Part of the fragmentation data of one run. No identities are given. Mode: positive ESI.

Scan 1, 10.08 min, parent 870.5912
mass=184.0725, height=17
mass=246.1565, height=3
mass=305.9783, height=3
mass=307.1179, height=3
mass=363.7359, height=3
mass=387.2093, height=4
mass=407.1990, height=3
mass=407.3133, height=3
mass=439.2233, height=4
mass=485.3622, height=3
mass=606.4293, height=3
mass=618.6191, height=3
mass=703.5588, height=3
mass=725.5734, height=6
mass=866.4584, height=3
mass=867.5141, height=3
mass=868.5425, height=3
mass=870.5912, height=100

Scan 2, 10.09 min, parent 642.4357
mass=111.0430, height=10
mass=119.0848, height=100
mass=120.0885, height=22
mass=123.0413, height=14
mass=129.0566, height=21
mass=131.0570, height=9
mass=135.0821, height=11
mass=137.0578, height=17
mass=197.0765, height=10
mass=231.0758, height=9
mass=239.1297, height=13
mass=293.1430, height=8
mass=295.1499, height=11
mass=297.1277, height=10
mass=325.1640, height=15
mass=327.1376, height=12
mass=416.1879, height=9
mass=625.4313, height=10

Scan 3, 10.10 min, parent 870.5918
mass=179.0662, height=5
mass=184.0728, height=35
mass=191.1375, height=5
mass=226.9599, height=5
mass=245.1421, height=5
mass=298.1710, height=8
mass=305.9849, height=7
mass=377.2027, height=6
mass=525.4861, height=6
mass=561.2346, height=6
mass=628.3445, height=6
mass=666.4914, height=7
mass=687.6782, height=6
mass=703.5775, height=9
mass=725.5526, height=13
mass=727.5482, height=7
mass=834.4086, height=5
mass=870.5878, height=100

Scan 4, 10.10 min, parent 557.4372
mass=123.0432, height=12
mass=125.0505, height=9
mass=147.1148, height=7
mass=169.0891, height=7
mass=181.0583, height=7
mass=181.0818, height=11
mass=183.0895, height=7
mass=197.0761, height=12
mass=207.0919, height=8
mass=263.2431, height=7
mass=263.2726, height=7
mass=268.1270, height=11
mass=283.1083, height=8
mass=327.1681, height=8
mass=343.0725, height=7
mass=353.1842, height=7
mass=369.1774, height=7
mass=557.4429, height=100

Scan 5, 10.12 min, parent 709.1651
mass=125.0010, height=2
mass=184.0726, height=100
mass=185.0772, height=39
mass=186.0774, height=27
mass=187.0737, height=3
mass=223.0636, height=3
mass=223.0916, height=2
mass=299.1169, height=2
mass=356.0655, height=3
mass=357.0692, height=4
mass=358.0646, height=4
mass=359.0673, height=2
mass=363.0245, height=4
mass=374.0940, height=2
mass=432.0871, height=3
mass=707.1685, height=42
mass=707.2657, height=2
mass=709.1691, height=20

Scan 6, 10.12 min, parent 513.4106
mass=121.0596, height=16
mass=138.1382, height=8
mass=151.1493, height=9
mass=181.0904, height=6
mass=184.0726, height=7
mass=195.0954, height=5
mass=211.0941, height=6
mass=235.1291, height=5
mass=237.1098, height=7
mass=241.0977, height=5
mass=253.0929, height=5
mass=269.1351, height=9
mass=279.1198, height=5
mass=293.1445, height=6
mass=339.1375, height=6
mass=352.3008, height=13
mass=353.3059, height=10
mass=513.4101, height=100

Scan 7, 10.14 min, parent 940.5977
mass=236.2394, height=5
mass=264.2728, height=4
mass=284.0017, height=4
mass=472.2383, height=8
mass=529.3075, height=6
mass=541.3115, height=4
mass=583.2432, height=6
mass=584.5690, height=8
mass=602.5836, height=9
mass=666.4893, height=6
mass=676.3514, height=4
mass=694.3470, height=6
mass=695.3882, height=5
mass=726.5557, height=6
mass=750.4194, height=4
mass=937.5692, height=7
mass=938.6663, height=7
mass=940.5984, height=100

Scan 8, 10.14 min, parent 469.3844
mass=111.0832, height=8
mass=115.0748, height=6
mass=121.0616, height=6
mass=137.0607, height=9
mass=137.1275, height=7
mass=147.1199, height=8
mass=150.0737, height=8
mass=165.1358, height=6
mass=175.1455, height=6
mass=183.0643, height=10
mass=188.0117, height=6
mass=191.1783, height=6
mass=195.1027, height=7
mass=208.0678, height=7
mass=222.0128, height=8
mass=267.0776, height=8
mass=337.2337, height=9
mass=469.3846, height=100

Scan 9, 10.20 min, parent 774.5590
mass=184.0722, height=100
mass=185.0761, height=16
mass=191.0999, height=8
mass=209.0817, height=7
mass=341.3047, height=7
mass=343.1638, height=9
mass=353.1648, height=8
mass=355.1754, height=10
mass=385.1830, height=7
mass=387.2915, height=7
mass=389.1387, height=6
mass=399.1979, height=11
mass=400.2019, height=7
mass=503.1015, height=6
mass=725.5615, height=8
mass=726.5646, height=7
mass=727.4676, height=8
mass=756.5515, height=13

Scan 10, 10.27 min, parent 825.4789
mass=123.0779, height=7
mass=137.0773, height=7
mass=159.0657, height=7
mass=184.0718, height=14
mass=206.0600, height=11
mass=237.0824, height=8
mass=237.1013, height=7
mass=303.9911, height=22
mass=305.9812, height=100
mass=306.9841, height=19
mass=307.9765, height=7
mass=369.2289, height=8
mass=378.3352, height=7
mass=520.5086, height=11
mass=523.2849, height=9
mass=645.4904, height=8
mass=666.4882, height=8
mass=825.4751, height=25

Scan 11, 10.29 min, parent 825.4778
mass=117.0275, height=7
mass=184.0735, height=33
mass=191.0644, height=6
mass=197.0783, height=5
mass=291.1518, height=5
mass=305.9795, height=100
mass=306.9785, height=16
mass=307.9817, height=8
mass=338.2709, height=6
mass=437.2164, height=6
mass=493.3282, height=6
mass=525.1715, height=6
mass=541.4789, height=6
mass=640.5193, height=8
mass=645.4949, height=8
mass=648.4703, height=7
mass=707.5397, height=9
mass=825.4791, height=36

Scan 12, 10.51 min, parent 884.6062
mass=884.6071, height=100

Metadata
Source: Homo sapiens
Mass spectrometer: maXis
Sample: method: Bruker maXis Impact II, C18 reversed-phase LC-MS/MS; extract: ethyl acetate and methanol; clinical group: cystic fibrosis; material: sputum
Data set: Longitudinal CF Sputum Samples
